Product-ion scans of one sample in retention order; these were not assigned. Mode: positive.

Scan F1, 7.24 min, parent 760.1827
184.073 [100.0%]
313.273 [4.5%]
337.274 [64.5%]
339.290 [4.4%]
378.281 [4.3%]
599.505 [51.3%]
617.514 [41.3%]
618.556 [7.0%]
634.543 [42.7%]
690.522 [6.8%]
690.553 [5.6%]

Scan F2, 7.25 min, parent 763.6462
184.074 [100.0%]
185.076 [22.7%]
761.193 [8.3%]

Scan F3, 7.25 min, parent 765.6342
184.074 [100.0%]
185.077 [34.9%]
186.078 [22.1%]
763.606 [7.4%]

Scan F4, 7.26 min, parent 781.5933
184.074 [12.2%]
341.307 [5.5%]
629.552 [95.2%]
640.571 [17.7%]
764.610 [5.3%]
765.610 [20.6%]
770.598 [100.0%]
781.590 [59.4%]

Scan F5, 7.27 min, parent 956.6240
184.073 [11.9%]
762.602 [100.0%]
820.626 [11.4%]
956.630 [20.3%]

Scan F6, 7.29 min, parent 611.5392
299.261 [3.1%]
307.300 [14.9%]
337.276 [3.8%]
561.487 [7.6%]
596.529 [4.2%]
599.504 [41.0%]
611.541 [100.0%]

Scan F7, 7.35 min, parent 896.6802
184.074 [55.3%]
628.536 [8.5%]
752.529 [8.4%]
811.586 [11.5%]
811.668 [100.0%]
838.634 [62.7%]
896.684 [16.7%]

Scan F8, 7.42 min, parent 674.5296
293.228 [4.8%]
311.238 [9.0%]
313.275 [100.0%]
385.274 [18.8%]
616.180 [13.9%]
623.505 [15.2%]
624.605 [14.5%]
641.513 [17.5%]
658.541 [71.0%]
674.536 [9.4%]

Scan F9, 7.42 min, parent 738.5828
184.073 [24.4%]
313.273 [10.4%]
537.516 [5.6%]
593.549 [7.8%]
616.173 [11.2%]
658.548 [12.2%]
734.574 [100.0%]

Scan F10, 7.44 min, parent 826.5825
184.073 [50.0%]
605.552 [4.4%]
627.536 [7.6%]
655.566 [52.6%]
759.577 [6.6%]
767.500 [13.7%]
768.569 [12.9%]
796.595 [45.6%]
817.541 [5.1%]
817.642 [100.0%]

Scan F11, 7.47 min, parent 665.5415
59.064 [7.2%]
313.277 [4.7%]
549.544 [13.0%]
588.530 [28.2%]
589.477 [48.7%]
589.536 [18.4%]
641.508 [35.1%]
663.496 [100.0%]
665.545 [8.3%]

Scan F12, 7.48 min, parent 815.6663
184.074 [100.0%]
185.076 [14.5%]
776.615 [69.3%]
813.055 [8.4%]

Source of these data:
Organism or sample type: Rattus norvegicus
Study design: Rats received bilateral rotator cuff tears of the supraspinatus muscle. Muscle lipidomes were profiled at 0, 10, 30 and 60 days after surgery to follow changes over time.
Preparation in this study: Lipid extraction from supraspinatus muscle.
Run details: health: rotator cuff tear; setting: right shoulder; material: supraspinatus muscle; time: 60 days after surgery
Dataset: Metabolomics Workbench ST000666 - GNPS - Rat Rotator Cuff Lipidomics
